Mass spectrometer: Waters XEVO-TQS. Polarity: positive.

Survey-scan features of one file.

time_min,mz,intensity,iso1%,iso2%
0.69,437.051,1.3e8,-,-
0.69,437.115,1.3e8,-,-
0.69,437.243,1.3e8,-,-
0.69,437.307,1.3e8,-,-
0.69,437.435,1.3e8,-,-
0.69,437.499,1.3e8,-,-
0.74,454.654,1.3e8,-,-
0.74,454.718,1.3e8,-,-
0.74,313.502,1.3e8,-,-
0.74,453.630,1.3e8,-,-
0.74,453.694,1.3e8,-,-
0.74,452.414,1.3e8,-,-
0.74,312.798,1.3e8,-,-
0.74,312.862,1.3e8,-,-
0.74,474.498,1.3e8,-,-
0.74,474.434,1.3e8,-,-
0.74,474.370,1.3e8,-,-
0.74,474.306,1.3e8,-,-
0.74,474.242,1.3e8,-,-
0.74,473.922,1.3e8,-,-
0.74,473.858,1.3e8,-,-
0.74,473.730,1.3e8,-,-
0.74,472.578,1.3e8,-,-
0.74,474.050,1.3e8,-,-
0.74,454.974,1.3e8,-,-
0.74,454.782,1.3e8,-,-
0.74,455.230,1.3e8,-,-
0.74,455.358,1.3e8,-,-
0.74,455.294,1.3e8,-,-
0.74,474.562,1.3e8,-,-
0.74,455.423,1.2e8,-,-
0.74,313.566,1.1e8,-,-
0.74,455.487,1.0e8,-,-
0.74,474.626,9.7e7,-,-
0.74,474.754,7.9e7,-,-
0.74,474.690,7.9e7,-,-
0.74,475.010,7.0e7,-,-
0.74,475.202,6.9e7,-,-
0.74,474.946,6.9e7,-,-
0.74,474.818,6.7e7,-,-
0.74,475.074,6.7e7,-,-
0.74,475.138,6.5e7,-,-
0.74,474.882,6.5e7,-,-
0.74,475.266,6.2e7,-,-
0.74,475.394,5.9e7,-,-
0.74,475.330,5.3e7,-,-
0.79,454.014,1.3e8,-,-
0.79,454.078,1.3e8,-,-
0.79,454.142,1.3e8,-,-
0.79,454.206,1.3e8,-,-
0.79,454.270,1.3e8,-,-
0.79,454.334,1.3e8,-,-
0.79,313.438,1.3e8,-,-
0.79,454.526,1.3e8,-,-
0.79,454.590,1.3e8,-,-
0.79,453.950,1.3e8,-,-
0.79,453.822,1.3e8,-,-
0.79,453.886,1.3e8,-,-
0.79,549.263,1.3e8,-,-
0.79,312.990,1.3e8,-,-
0.79,312.926,1.3e8,-,-
0.90,192.059,8.7e7,-,-
0.95,549.071,1.3e8,-,-
0.95,549.391,1.3e8,-,-
0.95,549.455,1.3e8,-,-
0.95,549.519,1.3e8,-,-
0.95,549.007,1.3e8,-,-
0.95,192.187,1.0e8,-,-
0.95,192.123,9.5e7,-,-
0.95,192.315,9.3e7,-,-
0.95,191.931,9.1e7,-,-
0.95,192.251,9.0e7,-,-
0.95,191.995,8.9e7,-,-
0.95,191.867,8.5e7,-,-
0.95,191.803,8.2e7,-,-
0.95,192.379,8.0e7,-,-
0.95,191.739,6.9e7,-,-
0.95,192.443,6.7e7,-,-
0.95,684.066,4.8e7,-,-
0.95,683.938,4.7e7,-,-
0.95,683.746,4.6e7,-,-
0.95,684.002,4.6e7,-,-
0.95,683.874,4.6e7,-,-
0.95,191.675,4.4e7,-,-
0.95,683.682,4.3e7,-,-
0.95,683.810,4.3e7,-,-
0.95,684.130,4.1e7,-,-
0.95,683.618,3.5e7,-,-
1.00,743.145,1.2e8,-,-
1.00,759.211,1.2e8,-,-
1.00,759.147,1.2e8,-,-
1.00,758.955,1.2e8,-,-
1.00,759.275,1.2e8,-,-
1.00,759.083,1.2e8,-,-
1.00,743.081,1.2e8,-,-
1.00,758.891,1.1e8,-,-
1.00,759.467,9.6e7,-,-
1.00,758.763,9.2e7,-,-
1.05,514.569,1.3e8,-,-
1.05,514.506,1.3e8,-,-
1.05,514.442,1.3e8,-,-
1.05,514.377,1.3e8,-,-
1.05,514.313,1.3e8,-,-
1.05,514.250,1.3e8,-,-
1.05,514.185,1.3e8,-,-
1.05,514.121,1.3e8,-,-
1.05,514.057,1.3e8,-,-
1.05,513.929,1.3e8,-,-
1.05,486.084,1.3e8,-,-
1.05,513.993,1.3e8,-,-
1.05,458.751,1.3e8,-,-
1.05,457.855,1.3e8,-,-
1.05,485.956,1.3e8,-,-
1.05,458.815,1.3e8,-,-
1.05,459.263,1.1e8,-,-
1.05,459.391,1.1e8,-,-
1.05,459.455,1.1e8,-,-
1.05,459.327,1.1e8,-,-
1.05,459.071,1.1e8,-,-
1.05,459.199,1.1e8,-,-
1.05,459.519,1.1e8,-,-
1.05,458.879,1.1e8,-,-
1.05,457.791,1.1e8,-,-
1.05,459.135,1.0e8,-,-
1.05,486.789,1.0e8,-,-
1.05,458.943,9.8e7,-,-
1.05,459.583,9.6e7,-,-
1.05,485.828,9.5e7,-,-
1.05,486.853,8.9e7,-,-
1.05,202.174,8.3e7,-,-
1.05,202.238,8.3e7,-,-
1.05,487.493,8.3e7,-,-
1.05,487.173,8.3e7,-,-
1.05,202.046,8.1e7,-,-
1.05,487.301,8.0e7,-,-
1.05,459.647,7.8e7,-,-
1.05,202.302,7.6e7,-,-
1.05,487.237,7.5e7,-,-
1.05,487.365,7.5e7,-,-
1.05,201.982,7.4e7,-,-
1.05,487.109,7.2e7,-,-
1.05,487.557,7.2e7,-,-
1.05,487.045,7.1e7,-,-
1.05,486.917,7.1e7,-,-
1.05,487.621,6.9e7,-,-
1.05,459.711,6.4e7,-,-
1.05,459.775,4.7e7,-,-
1.05,457.727,4.6e7,-,-
1.05,487.749,4.4e7,-,-
1.05,459.839,3.2e7,-,-
1.05,487.813,3.0e7,-,-
1.05,516.426,2.9e7,-,-
1.11,459.007,1.1e8,-,-
1.16,361.642,1.3e8,-,-
1.16,361.834,9.3e7,-,-
1.16,362.090,8.1e7,-,-
1.16,362.154,7.7e7,-,-
1.16,362.410,7.5e7,-,-
1.16,362.026,7.4e7,-,-
1.16,361.962,7.2e7,-,-
1.16,388.208,3.2e7,-,-
1.16,388.272,3.2e7,-,-
1.16,388.336,3.2e7,-,-
1.16,388.144,3.1e7,-,-
1.16,388.080,2.9e7,-,-
1.16,388.464,2.8e7,-,-
1.16,326.305,1.7e7,-,-
1.21,333.667,1.3e8,-,-
1.21,361.706,1.3e8,-,-
1.21,333.731,1.3e8,-,-
1.21,333.795,1.1e8,-,-
1.21,359.658,1.0e8,-,-
1.21,361.770,1.0e8,-,-
1.21,333.859,9.2e7,-,-
1.21,334.179,9.2e7,-,-
1.21,334.243,9.1e7,-,-
1.21,334.371,8.6e7,-,-
1.21,334.307,8.6e7,-,-
1.21,334.115,8.6e7,-,-
1.21,334.051,8.3e7,-,-
1.21,334.435,8.3e7,-,-
1.21,334.499,8.2e7,-,-
1.21,333.923,8.1e7,-,-
1.21,333.987,7.9e7,-,-
1.21,362.282,7.7e7,-,-
1.21,362.218,7.7e7,-,-
1.21,361.898,7.6e7,-,-
1.21,362.346,7.5e7,-,-
1.21,362.474,7.0e7,-,-
1.21,362.538,6.3e7,-,-
1.21,334.564,6.3e7,-,-
1.21,362.602,5.2e7,-,-
1.21,334.628,4.7e7,-,-
1.21,304.668,4.6e7,-,-
1.21,240.138,3.4e7,-,-
1.21,362.666,3.3e7,-,-
1.21,240.074,2.9e7,-,-
1.21,240.266,2.9e7,-,-
1.21,240.010,2.5e7,-,-
1.21,240.394,2.4e7,-,-
